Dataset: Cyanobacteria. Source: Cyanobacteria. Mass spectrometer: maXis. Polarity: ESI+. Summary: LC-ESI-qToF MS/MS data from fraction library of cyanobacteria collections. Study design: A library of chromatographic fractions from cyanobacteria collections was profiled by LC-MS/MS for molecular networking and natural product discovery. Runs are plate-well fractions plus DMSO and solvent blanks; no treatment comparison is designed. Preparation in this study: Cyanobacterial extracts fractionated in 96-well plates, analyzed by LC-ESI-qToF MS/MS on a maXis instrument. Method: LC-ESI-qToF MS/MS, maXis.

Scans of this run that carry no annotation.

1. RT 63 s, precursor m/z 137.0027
Ion m/z;rel. int. [%]
91.0569;21
97.9943;100
98.9872;10
99.0093;10
99.0806;11
99.9961;18
106.9588;12
107.0000;87
107.9989;12
108.9957;10
109.0119;11
109.0352;10
110.9994;10
116.0054;92
125.0099;21
126.0384;10
126.9673;8
134.9809;10

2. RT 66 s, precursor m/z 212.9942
Ion m/z;rel. int. [%]
97.9940;26
107.0004;16
108.9915;7
110.9050;6
116.0060;36
117.0057;9
119.9168;6
134.9785;13
135.0548;7
137.0012;100
146.0068;80
147.0063;6
148.0042;7
152.9967;7
176.0095;12
176.2274;7
178.9510;6
204.9785;6

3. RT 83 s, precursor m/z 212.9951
Ion m/z;rel. int. [%]
97.9944;21
107.0004;38
108.9457;8
116.0050;19
123.0666;7
134.9623;6
134.9831;11
137.0014;62
138.0100;7
146.0065;100
147.0056;17
152.0528;7
155.0143;6
168.9077;6
171.0691;6
176.0118;6
177.0022;7
185.0829;6

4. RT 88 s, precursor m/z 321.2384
Ion m/z;rel. int. [%]
86.0625;6
116.9712;7
118.9597;5
126.9446;6
134.9784;6
139.8398;5
147.9591;7
162.9744;100
163.0139;6
163.9739;8
180.9833;47
189.8648;6
195.9901;8
240.9900;38
241.9870;13
242.9827;17
277.2500;6
319.1927;6

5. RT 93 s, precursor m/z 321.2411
Ion m/z;rel. int. [%]
116.9627;8
121.0242;11
128.9663;9
131.9644;11
152.9573;8
162.9743;100
164.9711;21
166.9736;12
170.9755;9
180.9832;30
194.0754;10
198.9996;10
200.9188;8
240.9898;47
242.9843;16
244.9726;10
272.9264;10
319.2266;9

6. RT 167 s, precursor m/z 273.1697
Ion m/z;rel. int. [%]
140.1177;9
161.0987;15
163.1055;10
193.0813;13
195.0938;11
197.1169;14
201.0851;9
204.0478;12
205.0924;10
206.0597;12
207.0178;13
213.0745;10
220.9663;10
225.0466;9
227.1383;10
236.1763;9
271.1470;15
273.1673;100

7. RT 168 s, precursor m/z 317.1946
Ion m/z;rel. int. [%]
48.8987;13
119.0488;11
139.0432;11
162.9740;68
174.1307;11
180.9850;19
181.0977;12
185.1182;11
197.9677;11
204.1587;11
211.0604;18
241.1062;45
257.0862;11
304.1638;13
308.1683;11
315.1174;11
315.2231;16
317.1910;100

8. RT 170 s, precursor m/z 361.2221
Ion m/z;rel. int. [%]
111.0420;7
136.0646;8
165.0608;8
179.1108;7
199.0895;8
204.0878;8
217.0466;9
227.0935;8
244.0694;7
253.0753;8
271.0644;8
284.0112;7
304.1294;10
317.1343;10
359.1203;11
359.1804;11
359.2559;9
361.2202;100

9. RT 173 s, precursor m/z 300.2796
Ion m/z;rel. int. [%]
137.0580;11
140.1434;25
147.1169;11
148.0646;13
166.1311;19
173.0791;16
175.1147;10
185.1344;11
189.1280;12
193.0591;11
206.1196;11
222.9705;10
223.9383;14
236.0111;10
245.9644;10
257.2459;13
267.0811;10
300.2759;100

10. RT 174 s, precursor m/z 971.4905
Ion m/z;rel. int. [%]
420.1923;3
464.1925;2
487.1819;2
494.2175;3
494.7452;2
554.7914;2
649.3312;2
677.3389;2
695.3463;3
696.3383;2
769.9514;2
854.4062;4
855.4033;4
872.4073;4
953.4659;2
954.4805;2
955.4765;2
971.4848;100

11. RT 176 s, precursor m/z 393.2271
Ion m/z;rel. int. [%]
136.0605;6
169.1008;6
193.0843;10
195.1035;5
259.1296;8
261.1459;12
275.1275;6
277.1407;25
278.1586;7
327.1496;6
358.2147;7
361.2002;7
362.2028;9
373.1958;9
376.2262;8
377.2336;5
391.2069;27
393.2241;100

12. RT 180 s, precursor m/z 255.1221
Ion m/z;rel. int. [%]
119.0793;8
123.1153;8
135.1174;9
145.0437;10
146.0699;12
162.0586;11
179.1002;10
179.9642;12
181.0791;8
193.0788;8
198.8958;9
209.1199;11
211.1097;8
222.1010;8
233.1220;9
235.1744;8
253.1387;13
255.1202;100

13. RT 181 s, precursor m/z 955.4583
Ion m/z;rel. int. [%]
150.0910;22
243.1130;11
356.1398;9
406.1986;9
420.1943;12
421.1938;10
422.1987;13
494.2306;12
665.2921;10
735.3999;9
736.3945;12
839.3542;9
932.4888;24
933.4982;31
934.4978;15
945.4744;15
945.5195;12
955.4537;100

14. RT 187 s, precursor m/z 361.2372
Ion m/z;rel. int. [%]
100.0776;5
125.1018;4
149.1420;4
165.0559;5
185.9615;4
205.0871;4
223.0661;5
231.1009;6
239.0800;8
283.0798;14
285.1166;7
286.0879;4
299.1971;4
322.2121;6
323.1236;7
345.6724;5
359.2191;34
361.2346;100

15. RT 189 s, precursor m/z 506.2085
Ion m/z;rel. int. [%]
170.1007;12
170.1188;15
199.1089;89
215.1198;31
228.0022;78
230.0002;60
282.1448;18
306.1345;11
363.7130;100
364.2147;26
377.7099;29
378.2103;16
395.2254;16
447.1605;14
489.2370;17
491.2081;22
492.2041;21
506.2036;75

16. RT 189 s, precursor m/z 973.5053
Ion m/z;rel. int. [%]
150.0909;18
167.0788;10
215.1203;11
243.1087;15
268.1328;12
308.1258;13
309.1288;11
413.2373;10
420.1889;11
473.1615;8
475.2069;10
503.2654;8
526.1730;7
530.2390;9
832.4101;7
854.3887;12
953.4797;10
971.4785;100

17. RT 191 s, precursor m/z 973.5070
Ion m/z;rel. int. [%]
150.0900;47
187.1237;24
215.1185;34
216.1215;13
243.1131;59
271.1649;16
295.1624;14
326.1471;15
420.1922;27
437.2392;23
512.1895;12
515.2269;14
523.2225;12
783.3835;13
804.3895;18
832.4099;13
971.4827;100
973.4988;83

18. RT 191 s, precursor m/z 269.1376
Ion m/z;rel. int. [%]
135.0769;6
141.0520;13
145.0955;6
154.1063;8
160.0647;8
180.0974;7
185.0721;8
190.0487;6
195.0413;8
210.1044;8
222.0740;6
224.9152;7
232.0412;6
233.1915;7
245.1100;7
253.1308;7
267.1264;8
269.1352;100

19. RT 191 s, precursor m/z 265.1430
Ion m/z;rel. int. [%]
124.9881;10
136.0905;9
137.0471;10
147.0782;9
151.0728;10
160.0874;9
161.1315;9
169.0629;11
179.9666;10
183.0445;9
206.1968;10
209.1392;9
244.8795;9
245.0788;9
246.1275;10
263.1274;20
263.1626;15
265.1397;100

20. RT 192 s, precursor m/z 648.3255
Ion m/z;rel. int. [%]
216.1349;10
224.0468;28
241.1045;13
276.1596;10
282.1073;12
325.1477;10
359.2166;9
361.2335;15
399.2198;13
533.2598;13
562.3089;11
628.2994;66
629.3023;28
630.3100;100
631.3206;23
632.3163;15
633.3053;14
646.3136;15

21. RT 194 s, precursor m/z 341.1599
Ion m/z;rel. int. [%]
109.0289;9
120.9345;9
134.1065;10
157.9319;10
165.1273;11
193.0842;9
200.1522;9
219.1014;9
240.2313;11
261.1480;11
262.0450;11
263.1331;19
265.1425;10
281.1932;10
303.1826;11
303.2090;11
317.8115;10
341.1581;100

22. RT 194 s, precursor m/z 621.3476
Ion m/z;rel. int. [%]
142.0727;11
157.1052;11
189.0898;10
245.1328;10
260.0945;11
271.1531;15
329.1997;12
334.1115;13
373.1825;12
417.2047;15
461.2291;18
518.7322;11
533.1907;13
571.6447;12
586.7382;11
615.8102;11
619.3452;11
621.3423;100

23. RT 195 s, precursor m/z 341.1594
Ion m/z;rel. int. [%]
95.0885;11
109.0663;11
121.0987;11
133.0687;10
151.0754;13
166.1287;12
183.1389;12
198.1639;11
202.0441;11
237.1037;17
240.2307;46
241.2312;13
257.1470;11
263.1299;11
265.1396;12
339.0164;16
339.1613;12
341.1588;100

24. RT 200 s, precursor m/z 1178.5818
Ion m/z;rel. int. [%]
183.1254;10
245.0977;9
271.1834;10
305.1643;9
455.1812;10
482.1480;9
486.0538;10
505.2236;12
603.1542;9
619.3016;11
627.3491;9
804.3996;10
819.4833;9
993.4731;14
994.4634;21
995.4744;11
1121.9250;10
1178.5740;100

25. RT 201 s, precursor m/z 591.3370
Ion m/z;rel. int. [%]
142.0845;11
150.0889;6
170.1106;6
197.1350;6
241.1521;6
243.1155;6
261.1643;6
271.1529;6
273.1553;6
277.0813;6
345.1762;6
373.1837;18
379.1226;7
558.1481;6
572.2419;6
589.2136;8
589.8031;12
591.3344;100

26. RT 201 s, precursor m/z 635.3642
Ion m/z;rel. int. [%]
227.1280;11
285.1660;15
290.0800;9
307.2015;12
337.6822;10
342.1327;9
359.1655;12
373.1899;26
417.2122;12
459.2493;11
461.2345;15
544.2113;10
576.7734;10
594.1075;11
621.2693;16
632.3456;13
633.3536;15
635.3611;100

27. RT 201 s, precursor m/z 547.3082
Ion m/z;rel. int. [%]
101.1173;12
109.0663;11
153.1272;12
181.0951;12
189.1227;11
227.1223;11
241.1424;28
242.1428;15
243.1078;13
285.1668;16
329.1548;19
373.1846;16
387.2031;34
388.2053;17
444.1671;11
483.1755;13
545.2888;20
547.3077;100

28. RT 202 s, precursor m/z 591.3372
Ion m/z;rel. int. [%]
93.0718;9
135.0733;11
166.0876;9
176.0795;9
230.9906;9
238.1132;9
245.1195;9
279.0591;10
285.1693;18
303.1929;9
329.2014;15
373.1765;19
389.0719;10
431.2246;14
438.0939;10
571.3044;12
589.2866;13
591.3350;100

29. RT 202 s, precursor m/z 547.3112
Ion m/z;rel. int. [%]
147.0011;9
197.0588;9
227.1310;19
228.1112;8
228.1310;8
241.1395;9
257.1565;10
285.1712;13
286.1707;9
305.2408;8
313.1879;8
321.1661;8
329.1513;23
373.1825;9
387.2020;20
390.2268;13
415.2283;13
547.3074;100

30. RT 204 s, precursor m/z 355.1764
Ion m/z;rel. int. [%]
102.0621;9
141.0687;7
141.1160;7
148.0792;7
163.0699;8
165.0505;8
174.0782;7
181.1219;7
183.1200;7
227.0868;7
262.1010;7
267.1024;7
269.1488;8
275.1237;8
275.2015;7
277.1840;16
353.1885;7
355.1715;100
